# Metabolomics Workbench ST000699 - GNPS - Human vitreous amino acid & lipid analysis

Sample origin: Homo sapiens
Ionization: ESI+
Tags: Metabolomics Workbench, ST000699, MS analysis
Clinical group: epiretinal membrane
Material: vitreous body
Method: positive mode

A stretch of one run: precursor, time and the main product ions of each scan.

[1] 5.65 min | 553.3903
313.1792	31
355.0694	4
384.1476	10
385.1426	3
439.2074	5
440.2032	6
440.2195	2
441.2100	18
497.2729	19
497.2977	2
553.3851	100

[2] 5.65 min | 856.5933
59.0611	5
856.5978	100

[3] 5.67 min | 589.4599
59.0632	11
327.0710	4
589.4576	100

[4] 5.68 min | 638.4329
88.1133	24
223.0472	3
279.1124	3
335.1791	5
453.1235	7
509.1858	19
565.2520	10
621.3087	85
638.4310	100

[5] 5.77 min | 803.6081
219.1749	100
220.1783	81
221.1808	21
413.2650	3
730.4691	4
786.5294	34

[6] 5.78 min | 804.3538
203.1433	3
204.1466	3
219.1741	100
220.1779	98
221.1803	34
222.1833	4
413.2626	7
414.2721	3
731.4682	2
786.5231	9
787.5328	23

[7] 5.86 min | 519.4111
59.0634	100
81.0721	5
87.0571	15
129.0515	11
129.1015	67
191.1774	6
256.9728	7
301.1399	11
327.2524	13
328.2563	26
329.2527	23
329.2740	6
330.2643	16
355.2836	10
356.2861	41
357.2883	42
358.2410	13
358.2907	49
396.9279	5
399.0396	7
400.2758	14
410.3193	7
413.2641	98
414.9398	6
414.9863	18
415.0462	6
417.4529	4
422.3527	6
439.3834	13
457.2985	4
459.0642	11
459.2200	4
459.2855	9
484.3369	9
484.3773	15
502.3925	16

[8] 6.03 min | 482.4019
88.1150	2
89.0603	11
121.1007	2
133.0854	23
149.0963	23
195.1023	38
207.2107	5
283.1736	62
320.0024	6
421.9687	2
422.2848	2
441.2905	2
441.3142	19
465.3609	8
465.3831	37
465.3987	22
465.4662	12
482.4080	100

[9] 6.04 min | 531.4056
55.0213	1
57.0726	1
73.0270	1
88.1097	2
105.0023	4
141.1001	3
272.1912	1
273.1876	8
324.9318	1
327.2565	6
341.2301	1
342.2751	7
345.1690	2
345.2073	3
356.2848	16
369.2730	1
370.2659	7
370.2962	7
379.3171	11
485.3428	1
531.4073	100

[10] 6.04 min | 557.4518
59.0625	100
89.0561	3
128.9528	13
497.3889	26

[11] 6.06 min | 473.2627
59.0609	14
59.0688	6
59.0719	4
83.0630	4
256.9621	9
413.2600	45
413.2873	3
414.2646	37
473.2613	100

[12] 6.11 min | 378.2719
86.0978	2
118.9200	5
124.9972	2
136.9302	3
150.0266	1
162.9467	28
179.0966	2
180.9555	5
184.0715	3
214.9602	1
222.0154	1
222.0211	2
240.0315	6
246.1542	2
255.9783	1
256.9620	4
256.9775	1
257.9646	8
257.9764	2
259.1507	4
264.2661	15
274.9782	9
275.9743	6
284.9828	1
297.0133	2
308.2177	1
343.2405	4
369.2687	41
378.2720	100

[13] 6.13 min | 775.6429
184.0734	25
717.5886	100
775.6425	12

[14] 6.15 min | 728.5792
184.0725	35
556.5050	19
680.5002	36
717.5870	100
728.5742	17

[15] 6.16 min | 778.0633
184.0732	17
185.0782	6
186.0795	2
458.2366	2
556.5115	4
680.4992	2
680.5201	2
718.5175	5
718.5958	11
719.5912	100
739.5712	16
740.5740	8
748.0558	9
778.0676	25

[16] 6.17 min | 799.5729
392.2889	2
556.5049	5
680.4972	17
739.5693	100
747.5537	3
799.5791	14

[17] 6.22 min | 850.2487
221.0853	1
223.0640	3
266.9999	2
281.0513	7
285.0077	1
297.0827	3
299.0627	2
341.0184	9
355.0700	37
359.0281	2
371.1006	28
415.0354	2
429.0876	14
445.1188	17
463.1300	1
503.1080	5
519.1372	4
577.1262	3
739.5616	1
815.2097	14
819.0214	1
850.2487	100

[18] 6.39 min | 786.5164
184.0728	10
185.0751	3
186.0735	2
207.9991	13
253.2568	3
253.2713	1
327.2894	4
396.2813	1
413.2632	4
577.6476	2
579.3691	1
579.5316	41
581.1013	1
581.3411	1
601.5126	6
661.1110	2
699.4752	1
699.5018	2
745.3804	1
784.0865	2
786.5253	100

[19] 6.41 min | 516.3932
57.0726	3
127.1122	8
155.1429	4
327.2529	61
355.2849	100

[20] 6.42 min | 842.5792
59.0616	4
59.0766	1
219.1826	1
457.2571	3
579.5502	2
784.5591	13
784.5872	15
784.6151	4
824.6199	3
842.5782	100

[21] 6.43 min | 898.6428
59.0642	5
309.2773	1
508.3759	1
516.4122	1
580.5325	1
789.4903	2
811.5763	5
898.6401	100

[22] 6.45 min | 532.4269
59.0612	2
89.0089	2
105.0003	9
123.0070	4
127.1112	18
142.1025	4
143.0097	4
143.0169	13
227.1264	19
229.1656	3
301.2986	6
327.2529	77
329.2139	12
345.2088	9
355.2876	37
356.2955	2
357.2935	17
371.2441	82
371.2668	14
381.3460	9
385.2489	7
399.2828	4
413.2867	38
413.3194	7
435.3814	17
452.3907	10
497.3497	26
497.3865	10
497.4132	3
515.3615	29
515.4111	100

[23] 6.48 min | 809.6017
59.0618	1
184.0721	6
419.4262	4
451.2189	4
452.2160	3
539.2355	1
579.5427	3
581.5455	5
721.4676	5
721.4945	2
722.4770	44
722.5162	2
764.5645	1
809.5937	100

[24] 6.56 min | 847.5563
184.0737	11
205.1583	6
219.1750	33
516.2653	3
517.2454	16
535.2868	8
552.3425	51
552.3697	5
579.5364	62
726.3071	7
760.5565	15
760.5957	21
760.6185	6
770.4962	13
770.5203	31
787.4986	10
787.5275	14
798.5079	100
798.5389	10
805.5382	6
830.5182	8

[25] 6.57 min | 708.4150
88.1131	13
667.2388	100
708.4150	68

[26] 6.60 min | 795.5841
184.0734	4
413.2692	4
579.5325	100
778.5566	20

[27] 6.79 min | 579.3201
71.0831	1
107.0544	5
123.1163	1
131.0515	1
131.0862	1
133.0609	1
145.0638	2
159.0167	4
159.0812	20
163.1131	6
215.0825	7
215.1062	2
215.1458	18
251.1047	1
253.1227	8
309.1887	3
414.9864	2
433.0034	6
454.9350	3
475.0599	3
523.2537	4
579.3204	100

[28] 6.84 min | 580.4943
149.0929	13
201.1579	3
219.1134	2
229.1581	13
233.1478	6
247.1674	5
247.1805	2
257.1480	6
275.1613	48
293.1778	35
311.1871	3
461.4026	3
517.4631	57
521.3698	10
545.4634	6
563.4680	100
580.4868	75

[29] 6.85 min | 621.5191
59.0615	8
59.0675	8
230.2477	11
279.1236	22
335.1716	10
397.0610	11
453.1199	8
509.1867	33
526.1906	12
565.2450	42
565.2706	17
621.5278	100

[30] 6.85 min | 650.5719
88.1128	49
650.5706	100

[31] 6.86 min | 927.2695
355.0706	8
371.0924	3
371.1245	26
372.0991	8
892.1960	7
892.2308	8
892.2626	13
927.2755	100

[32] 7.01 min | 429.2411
88.1118	7
282.9566	8
429.2392	100

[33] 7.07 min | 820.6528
184.0730	12
762.5991	100
820.6523	16

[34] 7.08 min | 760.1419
184.0726	100
281.0850	7

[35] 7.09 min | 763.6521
86.0981	2
125.0002	5
184.0740	100
185.0767	42
510.3546	2
511.3590	3
761.1525	14

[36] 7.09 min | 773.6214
184.0732	18
492.3410	2
579.5338	4
601.5159	9
725.5074	16
762.5997	100

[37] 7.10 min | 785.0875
146.9816	12
455.2534	4
579.5341	28
601.5146	60
602.5191	8
725.5070	100
726.5151	12
782.0472	3
785.0841	27

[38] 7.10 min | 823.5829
184.0729	9
185.0755	4
186.0770	3
492.3440	3
532.3398	2
579.5410	4
580.5300	3
602.5132	3
614.8961	7
636.9069	3
666.4427	12
725.5104	2
726.5069	4
726.5272	3
727.5145	3
737.4440	2
763.6032	3
764.6057	25
765.6083	100
784.5758	22
785.5888	20
786.5759	5
786.5981	3
800.5615	2
801.5770	17
802.5380	3
823.5779	57

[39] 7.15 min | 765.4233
124.9992	3
184.0725	100
185.0757	33
186.0781	23
579.5424	8
580.5366	77

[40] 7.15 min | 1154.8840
184.0706	12
574.5184	9
603.5044	6
603.5182	5
603.5634	5
610.5956	5
762.5889	32
762.6125	27
762.6393	4
763.5602	4
763.6089	70
763.6479	6
763.6583	7
764.6051	100
784.5768	22
785.6111	18
1154.8843	51
